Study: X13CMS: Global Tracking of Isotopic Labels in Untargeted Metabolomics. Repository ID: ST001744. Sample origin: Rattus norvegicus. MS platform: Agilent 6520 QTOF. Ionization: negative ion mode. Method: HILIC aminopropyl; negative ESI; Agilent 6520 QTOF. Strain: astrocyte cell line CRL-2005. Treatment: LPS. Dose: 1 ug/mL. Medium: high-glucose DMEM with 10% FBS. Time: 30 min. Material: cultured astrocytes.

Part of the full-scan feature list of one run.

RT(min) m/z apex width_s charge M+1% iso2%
40.06 188.964 2.6e4 14 - - -
40.20 565.042 6.1e4 27 1 20 6
40.23 523.043 1.4e4 22 1 22 22
40.32 96.960 5.4e5 24 - - -
40.32 194.926 2.1e5 20 - - -
40.32 79.957 2.3e4 24 - - -
40.32 196.923 2.2e4 21 - - -
40.32 216.908 2.2e4 18 - - -
40.35 98.957 2.6e4 23 - - -
40.42 118.941 1.1e4 29 - - -
40.46 174.937 4.5e4 28 - - -
40.51 252.913 1.4e4 28 - - -
40.59 88.988 5.9e4 7 - - -
40.62 133.013 6.2e4 34 1 6 2
40.62 145.013 4.9e4 63 - - -
40.62 101.023 1.7e4 72 1 7 -
40.89 323.025 1.2e4 23 1 13 -
40.95 346.052 3.2e4 23 1 14 -
41.01 333.088 1.1e4 26 - - -
41.14 194.905 2.0e4 46 - - -
41.26 165.018 1.4e4 23 - - -
41.59 216.979 2.2e4 32 - - -
41.84 96.969 2.3e5 44 - - -
41.84 174.945 8.3e4 57 - - -
41.84 194.943 5.3e4 31 - - -
41.84 176.937 1.8e4 37 - - -
41.87 78.959 6.5e4 46 - - -
42.18 252.922 3.0e4 57 - - -
42.18 312.888 1.7e4 57 - - -
42.18 330.898 1.4e4 55 - - -
42.20 234.912 1.7e4 59 - - -
42.53 194.905 1.3e4 77 - - -
42.70 306.070 1.6e4 40 - - -
42.76 611.138 2.0e5 31 1 26 14
42.76 305.065 5.4e4 29 2 28 -
42.76 633.120 2.2e4 36 1 27 -
42.98 194.910 1.1e4 9 - - -
